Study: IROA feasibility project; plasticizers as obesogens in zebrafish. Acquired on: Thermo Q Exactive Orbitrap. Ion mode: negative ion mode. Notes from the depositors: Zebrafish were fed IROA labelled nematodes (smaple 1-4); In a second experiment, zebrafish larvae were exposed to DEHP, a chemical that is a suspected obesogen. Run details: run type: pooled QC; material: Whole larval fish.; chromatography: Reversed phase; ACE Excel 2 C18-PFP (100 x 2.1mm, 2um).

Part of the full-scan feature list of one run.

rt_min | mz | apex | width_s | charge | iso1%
7.38 | 179.057 | 8.4e6 | 2 | 1 | 7
7.42 | 194.046 | 1.0e6 | 2 | 1 | 10
7.45 | 215.092 | 2.2e6 | 2 | 1 | 11
7.47 | 189.077 | 6.2e6 | 2 | 1 | 8
7.47 | 181.051 | 5.6e6 | 2 | 1 | 10
7.47 | 113.024 | 7.7e5 | 2 | 1 | 5
7.50 | 218.997 | 1.8e6 | 2 | 1 | 8
7.50 | 225.075 | 2.6e6 | 2 | 1 | 11
7.50 | 215.092 | 6.8e5 | 2 | 1 | 10
7.51 | 203.092 | 3.6e7 | 2 | 1 | 10
7.55 | 174.956 | 2.2e6 | 80 | - | -
7.59 | 131.071 | 2.2e6 | 2 | 1 | 7
7.59 | 189.076 | 3.7e6 | 2 | 1 | 9
7.60 | 203.001 | 2.3e6 | 2 | 1 | 8
7.63 | 224.057 | 9.8e5 | 2 | 1 | 11
7.64 | 203.082 | 4.6e7 | 2 | 1 | 12
7.64 | 206.101 | 1.2e7 | 2 | 1 | 17
7.64 | 407.173 | 3.2e6 | 2 | 1 | 27
7.64 | 271.069 | 2.0e6 | 4 | 1 | 15
7.64 | 410.190 | 1.9e6 | 2 | 1 | 29
7.64 | 429.155 | 1.2e6 | 3 | - | -
7.64 | 421.227 | 1.1e6 | 2 | 1 | 21
7.64 | 432.173 | 6.9e5 | 2 | 1 | 34
7.65 | 214.119 | 2.8e7 | 2 | 1 | 0
7.65 | 418.209 | 3.8e6 | 2 | 1 | 13
7.65 | 213.117 | 2.4e6 | 2 | - | -
7.65 | 440.191 | 1.4e6 | 3 | 1 | 14
7.65 | 429.246 | 1.1e6 | 2 | 1 | 1
7.66 | 282.107 | 1.2e6 | 4 | - | -
7.66 | 188.035 | 8.7e5 | 2 | 1 | 10
7.69 | 127.076 | 4.0e6 | 2 | 1 | 7
7.70 | 171.066 | 1.9e7 | 2 | 1 | 9
7.70 | 239.054 | 1.8e6 | 2 | 1 | 10
7.71 | 212.003 | 6.1e5 | 2 | 1 | 9
7.75 | 187.097 | 1.2e6 | 2 | 1 | 9
7.76 | 189.113 | 7.7e5 | 2 | 1 | 10
7.79 | 294.102 | 8.1e5 | 2 | 1 | 14
7.80 | 131.071 | 1.8e6 | 3 | 1 | 7
7.81 | 233.102 | 1.6e6 | 2 | 1 | 11
7.86 | 159.066 | 1.4e7 | 2 | 1 | 7
7.86 | 181.048 | 1.3e6 | 2 | 1 | 7
7.91 | 229.107 | 7.0e6 | 2 | 1 | 12
7.91 | 315.193 | 1.1e6 | 2 | 1 | 18
7.91 | 297.096 | 5.8e5 | 2 | 1 | 14
7.93 | 178.050 | 2.9e7 | 2 | 1 | 10
7.93 | 246.037 | 1.6e6 | 2 | 1 | 13
7.93 | 134.061 | 6.9e5 | 2 | 1 | 8
7.95 | 263.103 | 1.1e7 | 2 | 1 | 14
7.95 | 331.090 | 6.2e5 | 2 | 1 | 15
7.98 | 217.108 | 1.8e6 | 2 | 1 | 12
7.98 | 131.071 | 3.3e6 | 2 | 1 | 7
7.99 | 203.092 | 9.8e6 | 2 | 1 | 10
7.99 | 271.080 | 6.6e5 | 2 | 1 | 12
7.99 | 212.003 | 3.9e7 | 2 | 1 | 8
7.99 | 186.055 | 1.2e6 | 2 | 1 | 13
7.99 | 245.129 | 6.6e5 | 2 | 1 | 16
8.00 | 279.989 | 1.4e6 | 2 | 1 | 10
8.00 | 446.993 | 7.2e5 | 2 | 1 | 20
8.05 | 172.097 | 7.1e5 | 2 | 1 | 9
8.07 | 261.135 | 6.6e5 | 2 | 1 | 12
8.09 | 203.092 | 6.0e6 | 2 | 1 | 10
8.09 | 131.071 | 9.2e5 | 3 | 1 | 7
8.10 | 168.989 | 2.1e6 | 3 | 1 | 3
8.10 | 212.979 | 1.6e6 | 3 | 1 | 5
8.10 | 158.082 | 6.9e5 | 2 | 1 | 8
8.11 | 185.082 | 2.0e7 | 2 | 1 | 10
8.11 | 253.070 | 1.5e6 | 2 | 1 | 11
8.13 | 215.082 | 3.7e6 | 2 | 1 | 13
8.13 | 226.119 | 2.5e6 | 2 | 1 | 1
8.13 | 218.101 | 1.1e6 | 2 | 1 | 15
8.13 | 247.119 | 7.1e5 | 2 | 1 | 12
8.13 | 139.076 | 8.6e5 | 2 | 1 | 9
8.13 | 183.066 | 6.0e5 | 2 | 1 | 9
8.17 | 203.001 | 8.2e5 | 2 | 1 | 8
8.19 | 240.981 | 7.9e5 | 2 | 1 | 9
8.19 | 165.019 | 9.4e5 | 3 | 1 | 9
8.21 | 187.007 | 2.0e6 | 2 | 1 | 7
8.23 | 139.076 | 1.4e6 | 2 | 1 | 9
8.24 | 172.097 | 1.5e6 | 2 | 1 | 8
8.25 | 186.113 | 7.9e5 | 2 | 1 | 10
8.27 | 183.066 | 1.7e6 | 5 | 1 | 9
8.29 | 203.001 | 5.8e6 | 3 | 1 | 8
8.30 | 203.092 | 2.3e6 | 2 | 1 | 10
8.32 | 230.013 | 9.6e5 | 2 | 1 | 8
8.32 | 212.003 | 1.2e6 | 2 | 1 | 8
8.34 | 174.956 | 2.5e6 | 44 | - | -
8.41 | 160.842 | 3.5e6 | 3 | - | -
8.41 | 187.274 | 1.2e6 | 1 | - | -
8.41 | 398.007 | 7.4e5 | 3 | - | -
8.41 | 186.736 | 7.1e5 | 2 | - | -
8.42 | 107.049 | 4.2e6 | 2 | 1 | 9
8.42 | 79.956 | 1.9e6 | 2 | - | -
8.42 | 187.007 | 3.2e8 | 2 | 1 | 7
8.42 | 375.022 | 1.6e6 | 2 | 1 | 16
8.42 | 420.083 | 1.0e6 | 2 | 1 | 23
8.42 | 231.087 | 7.4e5 | 2 | 1 | 9
8.42 | 185.082 | 5.9e7 | 2 | 1 | 10
8.42 | 266.963 | 8.8e5 | 2 | - | -
8.42 | 371.170 | 6.6e5 | 2 | - | -
8.43 | 397.003 | 4.6e6 | 3 | - | -
